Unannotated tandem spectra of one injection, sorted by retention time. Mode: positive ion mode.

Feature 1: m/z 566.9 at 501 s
81.0[238]
87.7[223]
91.0[360]
102.9[238]
109.1[269]
110.2[254]
159.0[887]
226.9[999]
252.9[249]
371.2[345]
389.2[325]
483.3[233]
532.4[228]
557.8[228]
563.4[340]
564.4[254]
565.3[238]
565.4[254]

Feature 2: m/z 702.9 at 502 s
53.2[182]
97.5[179]
150.1[185]
155.5[179]
159.0[849]
226.9[999]
227.9[169]
242.9[156]
289.2[175]
305.1[182]
307.1[169]
523.3[179]
669.5[188]
679.3[172]
682.1[163]
682.8[169]
687.1[160]
700.0[160]

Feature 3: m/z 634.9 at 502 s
159.0[680]
178.4[166]
227.0[999]
228.0[372]
284.8[156]
298.9[166]
320.9[173]
389.6[163]
505.3[163]
539.2[159]
565.9[230]
570.4[156]
575.4[159]
632.4[180]
632.4[193]
634.5[159]
634.9[200]
635.1[244]

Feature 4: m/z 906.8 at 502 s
102.0[106]
159.0[384]
184.7[120]
216.9[127]
223.1[131]
227.0[999]
272.0[108]
274.0[113]
283.3[147]
287.0[163]
294.9[138]
303.4[113]
331.2[120]
362.9[364]
430.9[230]
431.9[108]
462.8[113]
591.4[108]

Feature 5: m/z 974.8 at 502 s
108.0[162]
159.0[147]
168.0[190]
171.8[198]
227.0[999]
229.0[158]
294.9[234]
362.9[420]
366.9[162]
430.9[377]
434.9[266]
465.2[151]
498.9[187]
500.9[158]
508.4[169]
613.2[155]
713.9[169]
846.7[147]

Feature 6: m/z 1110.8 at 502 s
75.5[285]
135.0[239]
159.0[273]
200.4[197]
201.1[206]
216.9[344]
227.0[999]
287.1[231]
362.9[197]
413.9[193]
430.9[357]
431.5[222]
498.9[520]
566.9[424]
634.9[277]
705.4[206]
770.9[197]
829.5[239]

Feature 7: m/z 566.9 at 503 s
70.0[244]
91.0[255]
110.3[244]
135.0[278]
145.0[228]
157.0[289]
159.0[971]
162.9[272]
216.8[216]
226.7[300]
227.0[999]
228.0[228]
283.3[233]
291.1[228]
345.2[255]
565.3[244]
565.4[350]
567.3[244]

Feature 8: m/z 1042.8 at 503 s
156.0[202]
159.0[303]
160.0[219]
227.0[999]
325.1[145]
353.1[145]
362.9[198]
375.3[145]
430.9[259]
431.0[148]
431.9[148]
433.0[158]
497.0[172]
498.9[195]
611.8[145]
686.4[158]
763.4[195]
769.8[158]

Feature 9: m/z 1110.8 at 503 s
115.5[168]
159.0[317]
227.0[999]
229.0[172]
259.0[172]
271.8[183]
343.2[214]
343.3[187]
353.2[168]
362.9[408]
430.9[583]
566.9[195]
652.8[172]
662.9[252]
691.6[202]
800.8[172]
927.8[175]
969.8[191]

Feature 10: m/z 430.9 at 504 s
119.7[218]
157.8[184]
159.0[999]
180.9[223]
227.0[175]
243.1[170]
252.9[189]
272.3[179]
282.0[175]
361.3[209]
363.2[252]
367.2[165]
371.2[199]
375.3[209]
428.3[286]
429.2[204]
429.3[184]
431.3[165]

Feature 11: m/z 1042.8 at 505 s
133.1[241]
137.1[304]
159.0[478]
226.9[999]
243.9[217]
362.9[999]
370.2[222]
395.0[222]
430.9[632]
463.2[212]
498.9[304]
502.4[212]
561.4[246]
663.8[251]
685.4[328]
702.8[236]
783.7[256]
787.8[222]

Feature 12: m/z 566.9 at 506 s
91.0[138]
159.0[626]
164.7[190]
217.2[149]
225.5[138]
227.0[999]
236.1[142]
243.2[149]
345.1[135]
433.2[162]
499.4[232]
501.4[180]
534.9[180]
545.4[180]
548.2[145]
564.3[162]
565.4[135]
566.7[156]

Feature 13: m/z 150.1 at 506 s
70.1[689]
79.9[49]
99.4[136]
107.1[456]
119.0[126]
119.1[999]
120.1[437]
121.1[475]
124.1[165]
133.1[388]
134.1[892]
135.0[330]
135.1[456]
150.1[543]

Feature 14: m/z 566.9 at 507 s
62.2[172]
81.5[165]
96.9[168]
123.6[198]
147.5[180]
159.0[831]
160.0[206]
227.0[999]
228.1[206]
231.1[165]
253.0[172]
315.2[198]
430.4[180]
502.4[176]
511.5[183]
533.3[210]
564.8[180]
566.9[168]

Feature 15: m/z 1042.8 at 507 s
76.3[191]
159.0[455]
217.0[132]
226.9[999]
230.6[153]
243.9[126]
279.2[135]
294.9[161]
321.2[129]
362.9[251]
383.3[126]
430.9[371]
469.0[150]
566.9[236]
607.6[150]
977.6[150]
1001.7[126]
1042.7[132]

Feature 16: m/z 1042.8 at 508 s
82.0[174]
159.0[163]
214.0[185]
216.9[163]
227.0[999]
287.0[196]
362.9[659]
363.5[166]
430.9[337]
444.9[240]
498.9[289]
530.8[163]
566.9[270]
566.9[192]
667.2[200]
685.4[211]
800.7[178]
838.9[200]

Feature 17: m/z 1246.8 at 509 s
135.0[340]
226.9[812]
227.9[319]
234.1[354]
267.0[326]
362.9[506]
388.8[416]
403.7[451]
430.9[479]
437.2[340]
465.2[326]
498.9[368]
702.9[999]
840.9[326]
929.6[305]
930.9[354]
942.7[361]
1244.8[319]

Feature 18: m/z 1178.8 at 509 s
123.9[278]
159.0[272]
225.9[341]
227.0[999]
229.4[392]
294.9[443]
305.2[310]
362.9[405]
430.9[771]
474.9[341]
498.9[316]
566.9[272]
566.9[417]
679.5[272]
702.9[341]
709.6[291]
725.7[354]
762.6[272]

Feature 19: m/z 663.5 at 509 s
128.9[496]
148.0[387]
163.0[349]
226.9[999]
284.9[349]
349.2[356]
383.1[612]
396.6[403]
420.8[364]
485.4[387]
495.3[558]
495.3[356]
590.5[356]
628.9[418]
629.4[387]
660.5[403]
663.1[480]
663.4[441]

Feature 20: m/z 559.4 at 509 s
159.0[330]
162.9[353]
164.9[346]
227.0[876]
251.1[323]
300.0[361]
357.2[400]
403.3[346]
435.3[400]
468.0[338]
532.3[346]
557.3[346]
557.4[999]
557.5[653]
557.8[353]
559.4[423]
559.4[669]
559.5[569]

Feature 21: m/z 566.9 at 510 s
56.9[180]
96.1[206]
96.8[154]
99.1[141]
159.0[707]
160.0[262]
183.2[170]
199.1[151]
208.1[147]
212.1[160]
226.9[999]
231.0[190]
323.9[147]
364.0[147]
371.2[154]
439.9[167]
462.2[147]
527.5[147]

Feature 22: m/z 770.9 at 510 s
54.2[131]
62.1[120]
110.7[143]
125.9[122]
159.0[619]
160.0[120]
161.0[134]
226.9[999]
227.9[122]
325.1[134]
335.1[131]
351.2[122]
362.9[335]
366.9[129]
383.2[136]
750.8[124]
766.8[117]
770.7[120]

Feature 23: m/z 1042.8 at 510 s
61.3[121]
159.0[141]
226.9[999]
228.0[150]
279.5[118]
287.0[123]
294.9[164]
299.1[107]
345.1[118]
360.1[109]
362.9[407]
371.2[118]
426.5[123]
430.9[485]
546.8[118]
566.9[139]
588.3[132]
635.4[132]

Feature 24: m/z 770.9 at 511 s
53.2[114]
123.0[90]
154.6[100]
159.0[318]
191.5[116]
223.1[104]
226.4[90]
226.9[999]
228.0[155]
293.0[92]
343.2[100]
371.2[92]
403.3[98]
430.9[104]
467.3[126]
603.9[110]
702.5[106]
767.6[188]

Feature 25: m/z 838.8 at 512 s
92.9[107]
153.1[107]
159.0[350]
219.6[134]
227.0[999]
272.2[134]
294.9[105]
322.9[97]
362.9[376]
363.0[153]
371.2[155]
430.9[118]
579.4[99]
621.4[97]
632.8[99]
701.5[99]
836.0[99]
837.1[103]

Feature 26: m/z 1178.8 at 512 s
54.6[177]
118.1[190]
129.0[263]
216.9[185]
227.0[999]
294.9[207]
362.9[220]
363.9[185]
403.3[202]
430.9[267]
515.3[202]
566.9[314]
633.1[220]
634.9[198]
676.4[263]
677.3[181]
839.7[233]
974.8[233]

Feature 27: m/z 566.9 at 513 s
55.1[179]
91.0[198]
111.1[144]
145.4[163]
159.0[999]
159.0[202]
227.0[552]
228.0[276]
230.9[148]
259.0[171]
317.2[167]
387.2[159]
389.2[148]
429.3[198]
453.9[187]
500.3[159]
501.5[148]
563.4[163]

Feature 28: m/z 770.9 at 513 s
60.2[106]
153.1[93]
156.5[119]
159.0[441]
222.2[96]
227.0[999]
227.0[187]
294.9[187]
307.6[106]
317.1[115]
322.2[109]
342.2[96]
362.9[163]
439.2[96]
631.1[93]
650.7[119]
697.2[100]
747.1[130]

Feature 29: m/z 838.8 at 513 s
58.1[132]
77.3[135]
95.2[169]
112.4[132]
120.6[152]
132.1[152]
149.0[155]
159.0[315]
216.9[140]
227.0[999]
228.0[209]
362.9[320]
363.9[140]
369.9[132]
370.9[140]
371.2[132]
430.8[143]
439.1[143]

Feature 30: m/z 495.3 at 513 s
83.2[263]
148.8[335]
159.0[973]
188.9[283]
191.1[381]
194.2[270]
227.0[999]
249.1[309]
371.2[296]
381.3[270]
463.2[250]
468.6[283]
493.2[427]
493.3[283]
493.4[237]
495.2[237]
495.3[506]
495.6[329]

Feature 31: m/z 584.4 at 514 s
108.0[226]
159.0[301]
186.0[231]
193.1[258]
203.0[236]
226.9[301]
283.3[242]
387.3[247]
481.3[258]
513.4[274]
529.4[231]
555.0[258]
566.7[322]
581.3[311]
582.4[392]
582.4[494]
582.9[247]
584.4[999]

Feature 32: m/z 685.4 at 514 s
60.3[90]
159.0[88]
191.1[103]
194.6[99]
207.1[94]
219.1[86]
402.0[92]
411.3[92]
471.3[96]
480.3[92]
617.6[85]
619.4[114]
620.5[112]
663.8[86]
683.6[171]
683.8[94]
685.4[999]
685.6[149]

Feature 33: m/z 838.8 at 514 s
53.2[100]
159.0[271]
169.0[116]
195.0[92]
209.1[110]
227.0[999]
281.2[100]
362.9[206]
371.2[94]
430.9[190]
431.9[133]
495.3[94]
584.4[98]
634.9[116]
769.6[106]
813.9[92]
815.0[96]
835.6[92]

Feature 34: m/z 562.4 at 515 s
116.9[353]
121.6[280]
159.0[599]
165.2[293]
179.2[293]
227.0[999]
256.9[273]
290.9[280]
320.2[266]
327.7[373]
357.2[273]
391.2[380]
398.9[300]
515.3[280]
540.7[286]
559.5[306]
562.4[879]
562.7[353]

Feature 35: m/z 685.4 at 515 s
102.9[89]
135.0[91]
162.9[101]
267.0[89]
312.9[94]
370.9[89]
409.3[86]
412.0[89]
417.9[91]
507.3[103]
627.4[103]
663.5[89]
670.1[96]
677.4[86]
682.5[107]
683.5[232]
683.6[183]
685.4[999]

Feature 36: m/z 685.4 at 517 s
124.0[137]
159.0[252]
227.0[135]
247.2[125]
277.2[120]
362.9[132]
385.5[132]
421.9[115]
572.5[115]
585.5[117]
652.9[137]
659.8[122]
664.4[117]
666.2[120]
683.1[152]
683.6[185]
685.4[999]
685.5[347]

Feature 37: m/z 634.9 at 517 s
121.1[182]
159.0[679]
199.7[171]
226.9[999]
228.0[160]
239.5[218]
277.2[174]
294.9[171]
313.2[171]
321.2[160]
417.4[272]
427.8[174]
505.3[171]
609.2[189]
609.8[164]
610.4[193]
631.5[164]
634.5[196]

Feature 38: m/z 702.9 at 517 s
90.0[80]
159.0[277]
222.9[89]
226.8[82]
227.0[999]
227.0[96]
228.0[92]
279.2[89]
294.9[147]
432.9[84]
439.3[89]
473.1[92]
487.4[92]
699.1[104]
699.7[133]
700.0[99]
700.5[89]
701.4[82]

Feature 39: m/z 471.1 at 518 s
57.5[237]
106.7[242]
113.3[221]
116.0[237]
116.1[231]
133.0[226]
138.5[237]
141.9[237]
162.9[226]
172.1[999]
173.1[284]
208.1[268]
266.0[273]
285.0[242]
431.2[226]
468.3[252]
471.3[258]
471.4[247]

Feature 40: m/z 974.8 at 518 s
58.6[131]
97.1[146]
119.8[154]
156.5[141]
159.0[236]
202.7[126]
227.0[999]
227.0[211]
237.1[149]
284.6[126]
294.9[254]
362.9[146]
363.0[172]
364.9[203]
430.9[265]
487.3[128]
619.5[157]
901.8[157]

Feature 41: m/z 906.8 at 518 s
52.5[224]
82.3[233]
120.1[271]
132.5[309]
159.0[738]
227.0[999]
242.9[266]
294.9[485]
362.9[728]
381.3[371]
430.9[585]
431.0[243]
459.2[262]
498.9[333]
504.4[224]
507.1[214]
616.8[233]
902.7[243]

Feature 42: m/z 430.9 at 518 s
91.0[77]
110.2[77]
112.6[135]
124.3[128]
159.0[999]
218.1[186]
227.0[155]
281.9[124]
301.2[170]
332.2[170]
365.2[66]
365.3[124]
373.2[124]
387.2[139]
390.2[163]
415.2[139]
429.3[159]
431.3[159]

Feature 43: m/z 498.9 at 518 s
139.1[353]
159.0[999]
172.2[316]
209.2[330]
227.0[521]
243.1[338]
300.2[323]
301.1[375]
315.2[360]
357.3[309]
411.2[360]
437.3[323]
463.3[338]
496.3[309]
496.4[602]
496.8[382]
497.3[323]
497.3[323]

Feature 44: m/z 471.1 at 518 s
103.8[154]
106.0[189]
116.1[417]
117.1[144]
128.1[168]
135.0[301]
162.6[172]
172.1[999]
173.1[260]
202.1[158]
236.0[172]
275.2[172]
288.0[168]
346.4[140]
429.3[144]
471.1[350]
471.2[133]
471.3[193]

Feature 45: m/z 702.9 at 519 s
57.5[99]
58.4[89]
89.2[96]
158.7[94]
159.0[349]
159.0[97]
215.1[96]
227.0[999]
228.0[82]
255.1[87]
269.0[86]
294.9[119]
453.8[87]
475.3[86]
682.8[96]
699.0[82]
700.6[106]
700.8[112]

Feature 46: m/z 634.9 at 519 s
70.5[182]
79.3[143]
91.0[161]
116.5[149]
159.0[731]
161.0[158]
161.1[143]
196.1[134]
226.9[999]
227.9[137]
229.0[146]
229.0[134]
446.3[164]
477.4[146]
567.1[137]
610.8[137]
634.7[179]
634.9[146]

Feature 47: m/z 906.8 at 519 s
125.1[106]
159.0[268]
159.0[101]
226.9[999]
228.0[117]
294.9[108]
346.2[110]
362.9[561]
363.0[117]
363.2[117]
371.2[101]
430.9[273]
441.3[142]
493.2[113]
567.9[113]
583.5[110]
669.5[110]
874.6[106]

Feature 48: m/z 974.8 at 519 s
132.8[140]
159.0[120]
160.0[120]
207.1[123]
219.1[108]
227.0[999]
236.1[125]
295.0[165]
362.9[258]
397.2[123]
398.0[123]
430.9[277]
491.9[115]
498.9[120]
502.9[184]
566.9[260]
722.8[128]
911.2[113]

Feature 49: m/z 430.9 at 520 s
58.7[369]
91.0[423]
107.1[543]
108.3[358]
129.7[576]
145.0[358]
159.0[456]
161.0[521]
182.9[576]
227.9[315]
233.1[521]
281.2[456]
291.2[326]
311.3[391]
312.3[999]
359.2[315]
424.9[521]
431.3[456]

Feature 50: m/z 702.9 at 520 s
116.1[203]
159.0[945]
175.0[168]
226.9[999]
299.1[153]
362.9[221]
435.2[182]
496.3[168]
544.5[171]
573.4[221]
633.4[157]
643.6[157]
646.4[157]
677.8[203]
683.1[350]
687.2[232]
699.7[157]
702.8[203]

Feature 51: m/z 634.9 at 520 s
55.2[97]
91.0[95]
92.8[93]
146.1[93]
152.7[120]
159.0[422]
227.0[999]
228.0[218]
248.1[97]
287.0[99]
294.9[142]
298.9[103]
356.9[95]
362.9[107]
368.3[93]
600.4[107]
631.4[103]
631.6[93]

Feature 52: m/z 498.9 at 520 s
50.9[220]
52.1[235]
78.2[251]
91.0[256]
159.0[999]
161.2[256]
162.9[235]
192.1[350]
227.0[722]
286.6[220]
287.1[220]
292.1[261]
298.9[235]
374.2[220]
384.8[230]
444.1[246]
485.4[230]
496.3[445]

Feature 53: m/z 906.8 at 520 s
116.2[100]
128.1[103]
159.0[195]
226.9[999]
228.0[117]
245.0[86]
287.9[135]
301.2[84]
315.2[92]
362.9[384]
422.2[88]
430.9[209]
473.4[88]
481.5[103]
499.4[86]
615.9[100]
702.9[113]
819.8[98]

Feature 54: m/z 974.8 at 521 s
51.9[155]
161.0[191]
178.7[162]
227.0[999]
227.2[162]
293.2[162]
294.9[241]
298.9[320]
362.9[838]
363.0[171]
430.9[317]
431.0[201]
434.9[181]
498.9[221]
648.0[165]
678.5[171]
791.8[168]
944.6[158]

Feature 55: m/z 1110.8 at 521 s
159.0[448]
217.1[198]
226.9[999]
294.9[177]
294.9[202]
347.1[190]
362.9[293]
366.9[177]
422.0[254]
430.9[512]
469.2[181]
503.3[207]
566.9[336]
567.9[297]
704.5[185]
743.1[237]
838.6[241]
1067.0[207]

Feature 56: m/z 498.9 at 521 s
62.0[260]
77.7[243]
100.3[421]
123.0[260]
133.5[347]
159.0[999]
197.1[243]
226.9[936]
227.0[254]
228.0[300]
230.9[277]
261.1[294]
331.2[335]
367.2[271]
389.2[237]
467.3[243]
496.3[306]
497.3[237]

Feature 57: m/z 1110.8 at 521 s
108.0[175]
110.1[179]
135.0[158]
141.4[165]
159.0[211]
216.9[168]
227.0[999]
386.3[158]
420.9[200]
430.9[401]
445.4[218]
491.9[172]
498.9[283]
566.9[401]
703.8[172]
704.8[215]
757.7[158]
877.9[168]

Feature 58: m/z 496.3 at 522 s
61.9[247]
90.9[163]
91.0[168]
105.0[221]
123.1[284]
151.7[189]
159.0[999]
223.6[331]
227.0[379]
233.8[179]
313.2[163]
317.2[174]
367.3[231]
381.3[205]
449.2[195]
458.3[205]
493.3[168]
496.3[347]

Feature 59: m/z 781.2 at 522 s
123.1[244]
169.6[233]
227.0[999]
264.6[278]
431.3[335]
466.9[267]
503.4[414]
509.2[238]
551.5[238]
563.4[238]
700.5[244]
758.3[301]
759.9[307]
777.6[261]
777.9[238]
778.5[261]
781.2[601]
781.5[318]

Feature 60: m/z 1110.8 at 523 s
127.5[220]
174.9[294]
201.0[220]
211.9[225]
216.9[279]
218.9[250]
227.0[999]
362.9[813]
430.9[656]
446.4[353]
498.9[622]
531.3[230]
553.5[235]
561.9[225]
566.9[490]
615.6[235]
672.8[274]
1046.2[225]

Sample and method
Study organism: Actinomyces
Acquired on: maXis
Dataset: ICBG Stuffs Upload
Keywords: proteomics
